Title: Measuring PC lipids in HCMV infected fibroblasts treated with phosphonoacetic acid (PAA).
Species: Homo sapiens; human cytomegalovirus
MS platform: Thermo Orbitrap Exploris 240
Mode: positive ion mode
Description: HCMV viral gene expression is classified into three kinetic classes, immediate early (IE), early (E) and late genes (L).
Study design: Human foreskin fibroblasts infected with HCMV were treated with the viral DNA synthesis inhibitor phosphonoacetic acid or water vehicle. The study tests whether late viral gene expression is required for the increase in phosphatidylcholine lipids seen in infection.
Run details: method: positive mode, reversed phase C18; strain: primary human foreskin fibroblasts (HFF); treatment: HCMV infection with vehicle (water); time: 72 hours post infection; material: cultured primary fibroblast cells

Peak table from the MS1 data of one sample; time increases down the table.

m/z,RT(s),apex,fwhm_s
660.614,882,1.2e5,161
540.447,882,8.7e4,23
394.347,882,7.9e4,33
1263.187,883,1.3e5,5
556.442,883,9.7e4,34
467.382,883,7.1e4,23
230.211,884,8.8e4,26
530.420,884,8.1e4,40
862.647,884,7.9e4,17
453.478,885,8.1e4,51
886.838,886,1.3e5,4
422.326,886,1.0e5,29
707.491,886,8.2e4,17
1135.058,887,1.3e5,4
489.313,887,9.7e4,41
236.173,887,7.7e4,9
533.403,887,7.1e4,35
545.439,888,9.4e4,16
497.381,888,7.0e4,19
1501.910,889,9.8e4,6
438.379,889,7.9e4,9
712.486,889,7.3e4,14
1047.005,890,1.0e5,9
533.439,890,9.0e4,40
210.185,890,8.6e4,14
558.452,890,6.9e4,27
685.435,890,8.1e4,19
304.229,891,7.1e4,22
369.352,892,7.2e5,7
1073.022,892,1.2e5,5
379.916,892,1.1e5,96
1157.114,892,9.1e4,5
852.853,892,8.6e4,4
582.862,892,7.9e4,42
836.822,893,7.4e5,6
878.869,893,4.3e5,5
920.915,893,2.9e5,6
892.884,893,2.5e5,5
841.777,893,2.0e5,6
906.899,893,2.0e5,5
699.256,893,1.0e5,41
577.421,893,9.9e4,17
1536.917,894,1.0e5,4
485.468,894,8.0e4,13
691.405,895,7.8e4,23
593.598,896,9.8e4,80
210.185,896,9.0e4,8
862.838,897,1.7e5,7
578.441,897,1.3e5,24
496.420,897,1.0e5,23
687.202,897,9.2e4,21
240.232,897,8.5e4,61
298.211,897,8.5e4,24
1575.427,900,9.1e4,4
591.437,900,8.9e4,21
438.379,900,8.5e4,9
517.446,903,1.0e5,106
760.823,903,7.2e4,11
498.244,903,7.2e4,21
1163.089,904,1.2e5,6
680.703,904,7.8e4,25
762.219,904,6.9e4,28
485.467,905,9.6e4,48
1612.440,906,8.9e4,5
536.165,907,8.2e4,18
230.211,907,7.3e4,37
1331.250,908,3.3e5,5
640.298,908,1.5e5,14
562.402,909,1.1e5,74
531.462,910,8.7e4,18
540.446,910,7.8e4,10
482.021,913,7.6e4,10
306.290,913,7.4e4,16
324.247,915,1.2e5,15
949.950,915,1.1e5,5
544.137,915,8.9e4,34
236.173,915,7.0e4,6
864.853,916,3.3e5,5
369.352,916,2.6e5,6
906.900,916,2.1e5,4
948.947,916,1.1e5,6
862.647,916,8.9e4,24
726.502,917,1.0e5,24
444.405,917,9.5e4,64
251.164,919,8.4e4,10
680.703,919,7.6e4,5
778.589,919,7.3e4,21
238.103,920,8.2e4,76
712.486,921,7.0e4,20
451.375,925,7.5e4,11
724.533,927,1.1e5,22
611.185,927,1.1e5,18
491.393,927,7.2e4,10
237.196,927,7.1e4,27
685.435,928,9.4e4,36
536.165,928,7.8e4,28
908.259,928,7.7e4,24
592.457,929,8.7e4,9
800.594,929,7.2e4,25
515.891,930,1.1e5,10
211.194,930,9.2e4,18
705.421,930,7.6e4,13
298.211,930,7.4e4,11
610.625,931,8.3e4,29
1399.312,932,1.6e5,4
582.862,932,8.8e4,45
300.072,933,8.7e4,21
540.447,934,9.0e4,18
394.222,934,7.8e4,9
614.483,935,9.1e4,19
660.614,936,1.1e5,38
453.478,936,7.8e4,10
562.281,936,7.1e4,13
227.206,937,7.3e4,14
489.313,938,9.7e4,84
241.222,939,8.0e4,30
394.347,942,1.1e5,11
262.152,942,8.2e4,19
575.175,943,1.1e5,34
596.609,943,9.8e4,11
496.420,944,8.6e4,38
306.290,944,7.7e4,55
700.254,944,6.9e4,7
221.117,946,1.1e5,25
283.263,948,1.4e5,17
564.426,948,1.0e5,23
612.183,948,7.2e4,13
443.220,949,7.7e4,23
467.382,949,7.7e4,61
520.436,950,1.0e5,115
266.223,950,9.4e4,18
438.379,950,7.6e4,58
561.159,950,7.5e4,23
862.647,951,1.1e5,13
611.184,951,9.5e4,83
584.473,951,7.5e4,9
236.173,951,7.5e4,60
687.201,953,8.8e4,44
614.535,953,8.6e4,7
213.204,953,8.6e4,18
240.232,953,8.2e4,11
468.389,953,7.4e4,6
238.167,955,7.9e4,7
872.651,956,9.9e4,31
512.415,956,8.2e4,27
590.433,957,1.9e5,12
800.595,957,9.0e4,11
712.486,957,7.9e4,24
614.483,958,8.4e4,54
562.402,959,1.2e5,10
394.347,959,7.6e4,18
544.137,959,7.3e4,34
547.418,959,6.9e4,16
497.381,961,7.6e4,51
240.232,962,8.4e4,17
530.420,962,8.3e4,57
241.222,963,7.9e4,19
545.439,963,7.2e4,33
355.070,964,7.1e4,9
237.196,965,7.1e4,7
589.190,967,8.1e4,11
224.201,967,7.2e4,6
431.237,968,7.3e4,31
835.239,969,1.1e5,90
510.052,970,1.5e5,28
536.165,970,7.0e4,20
207.186,970,9.1e4,14
251.164,970,8.4e4,10
206.190,971,1.1e5,8
298.211,971,7.0e4,8
444.405,972,1.1e5,80
699.255,972,1.1e5,20
213.204,972,8.9e4,22
443.220,972,8.8e4,13
707.491,972,7.8e4,20
680.703,972,7.4e4,10
762.219,974,7.6e4,7
425.446,977,1.4e5,24
485.467,977,7.1e4,15
719.436,978,9.2e4,9
531.462,978,8.9e4,41
575.175,981,9.3e4,99
702.863,981,7.6e4,34
576.296,982,7.5e4,10
211.194,983,1.3e5,18
362.926,984,1.1e5,43
431.393,984,7.6e4,21
738.549,985,9.9e4,73
210.185,986,7.6e4,21
724.534,986,7.3e4,14
562.446,987,1.1e5,21
547.418,987,9.2e4,24
872.650,988,8.6e4,11
561.434,989,9.1e4,60
439.462,991,1.2e5,52
733.452,992,7.4e4,9
304.229,993,8.7e4,45
209.081,993,7.9e4,12
563.405,993,7.5e4,8
496.420,994,9.9e4,19
324.247,995,1.0e5,50
207.186,995,7.4e4,17
230.211,996,9.3e4,72
593.598,996,9.3e4,32
496.037,997,7.9e4,7
266.223,997,7.1e4,25
906.259,999,9.4e4,33
238.103,999,9.3e4,38
719.436,999,9.2e4,16
908.258,1000,9.8e4,18
576.297,1001,8.7e4,14
687.202,1001,8.5e4,54
295.190,1001,7.0e4,9
907.260,1002,9.5e4,11
241.222,1002,9.0e4,19
724.534,1003,7.1e4,6
447.347,1005,1.3e5,11
726.502,1005,1.3e5,26
564.426,1005,7.7e4,11
468.005,1006,9.0e4,40
298.211,1006,8.7e4,35
556.255,1006,8.3e4,20
821.522,1006,7.3e4,7
592.457,1006,7.2e4,39
533.402,1008,8.2e4,9
719.436,1008,7.4e4,7
540.447,1012,7.7e4,15
596.609,1013,9.5e4,41
530.420,1013,9.0e4,45
699.256,1013,8.5e4,33
762.219,1013,8.1e4,38
215.220,1013,7.3e4,6
430.389,1014,1.4e5,16
221.117,1014,9.1e4,45
207.186,1014,8.9e4,15
556.255,1014,8.0e4,7
489.313,1016,8.7e4,14
872.651,1017,1.5e5,35
705.421,1017,1.3e5,51
453.367,1017,1.0e5,55
266.223,1017,7.5e4,31
767.584,1020,1.6e5,114
547.419,1020,1.2e5,28
468.389,1020,1.0e5,40
562.281,1020,9.3e4,27
707.491,1020,9.1e4,21
871.647,1021,2.7e5,5
778.554,1021,1.5e5,40
578.441,1021,9.6e4,12
680.702,1021,7.3e4,4
540.447,1021,7.1e4,12
559.493,1023,1.4e5,82
574.446,1023,9.3e4,49
394.293,1023,1.9e5,8
240.232,1023,1.1e5,10
223.181,1023,8.4e4,10
394.346,1024,7.8e4,39
496.420,1025,8.8e4,31
562.446,1026,1.7e5,18
423.326,1026,1.3e5,8
724.534,1026,9.7e4,16
438.378,1026,7.8e4,54
908.259,1027,9.6e4,6
738.549,1027,8.2e4,19
800.595,1027,7.0e4,23
591.437,1028,1.1e5,27
236.173,1029,8.1e4,8
779.593,1029,7.8e4,13
712.486,1029,7.5e4,15
687.202,1030,8.6e4,24
574.446,1032,7.6e4,24
453.478,1034,1.0e5,65
610.624,1034,8.7e4,57
906.259,1035,1.1e5,14
467.493,1035,9.8e4,61
626.282,1036,1.1e5,13
680.702,1036,8.9e4,8
468.389,1036,8.7e4,13
712.486,1036,8.6e4,22
507.423,1036,7.1e4,11
227.206,1036,7.0e4,8
547.419,1037,8.8e4,12
238.103,1038,1.2e5,21
209.081,1039,7.4e4,12
512.415,1041,1.1e5,25
467.382,1041,9.0e4,77
266.223,1041,7.2e4,4
533.439,1042,1.0e5,36
515.891,1042,8.7e4,6
548.265,1042,6.9e4,13
300.072,1043,8.5e4,22
431.238,1043,6.9e4,8
298.211,1043,6.9e4,9
506.384,1044,7.2e5,736
724.534,1044,8.4e4,32
691.405,1044,8.0e4,9
707.491,1044,7.6e4,6
225.209,1045,2.1e5,85
558.452,1045,1.3e5,13
578.441,1045,9.8e4,6
642.565,1045,7.0e4,9
496.420,1046,8.4e4,19
422.327,1047,9.6e4,38
544.138,1047,9.4e4,33
545.439,1047,8.4e4,24
699.256,1047,8.0e4,25
306.290,1048,9.8e4,9
236.173,1049,9.7e4,12
738.549,1049,9.1e4,14
533.403,1049,8.8e4,42
610.624,1049,8.5e4,21
753.568,1050,1.1e5,143
680.703,1050,8.7e4,10
507.424,1050,7.7e4,8
515.424,1050,7.0e4,8
224.201,1051,7.3e4,21
266.223,1052,7.2e4,8
227.206,1052,7.0e4,10
496.037,1053,7.3e4,9
691.405,1053,7.0e4,6
515.891,1054,9.4e4,12
257.187,1057,4.2e5,381
279.093,1057,1.8e5,5
738.549,1057,9.0e4,35
489.313,1057,8.6e4,140
512.416,1058,1.1e5,20
208.206,1058,7.3e4,5
221.117,1059,7.7e4,36
419.316,1060,1.1e5,21
312.326,1061,9.5e4,30
862.647,1062,1.4e5,10
562.402,1062,1.1e5,108
207.186,1062,7.3e4,20
311.235,1063,1.4e5,6
517.446,1063,6.8e4,20
578.441,1064,8.4e4,28
304.229,1064,8.2e4,33
210.185,1064,8.2e4,21
237.196,1064,7.7e4,64
570.457,1065,1.1e5,68
575.175,1065,7.8e4,16
558.452,1066,1.0e5,20
496.420,1066,8.0e4,18
762.218,1066,6.9e4,13
707.491,1067,7.8e4,16
640.663,1067,7.4e4,8
625.237,1067,7.2e4,11
202.180,1068,1.2e5,13
438.379,1068,7.5e4,52
871.648,1070,1.9e5,15
907.260,1070,1.0e5,37
687.202,1070,8.8e4,16
213.204,1071,8.8e4,96
352.897,1072,8.6e4,25
546.415,1073,1.8e5,195
239.225,1074,1.5e5,28
574.446,1074,8.7e4,30
236.173,1074,7.1e4,24
216.196,1075,1.1e5,32
733.451,1075,1.0e5,9
468.389,1075,8.9e4,27
800.594,1075,7.1e4,17
590.478,1076,1.7e5,17
467.493,1076,9.7e4,51
591.436,1076,9.7e4,14
815.586,1076,8.4e4,16
532.436,1077,2.5e5,94
862.647,1078,9.0e4,11
680.703,1078,8.2e4,20
369.351,1078,7.0e4,10
258.270,1080,7.2e4,21
473.439,1081,7.6e4,12
596.609,1082,8.5e4,42
576.417,1083,2.9e5,420
468.005,1085,9.0e4,10
310.913,1087,7.8e4,9
593.598,1088,1.0e5,43
227.206,1089,8.1e4,42
312.326,1090,9.5e4,40
394.347,1091,9.7e4,6
533.403,1091,8.0e4,14
520.436,1093,9.7e4,44
531.462,1093,7.0e4,9
578.442,1095,7.8e4,14
779.557,1096,7.8e4,13
626.282,1097,7.7e4,33
495.414,1098,2.7e5,99
506.420,1098,1.7e5,109
298.211,1098,8.1e4,26
517.446,1101,9.7e4,7
584.473,1101,9.5e4,8
300.072,1101,9.0e4,52
220.206,1101,8.7e4,30
908.259,1101,7.5e4,22
705.421,1102,1.1e5,82
473.439,1102,7.7e4,16
399.178,1102,7.7e4,16
575.175,1103,7.5e4,23
907.260,1104,1.2e5,14
536.165,1106,8.1e4,21
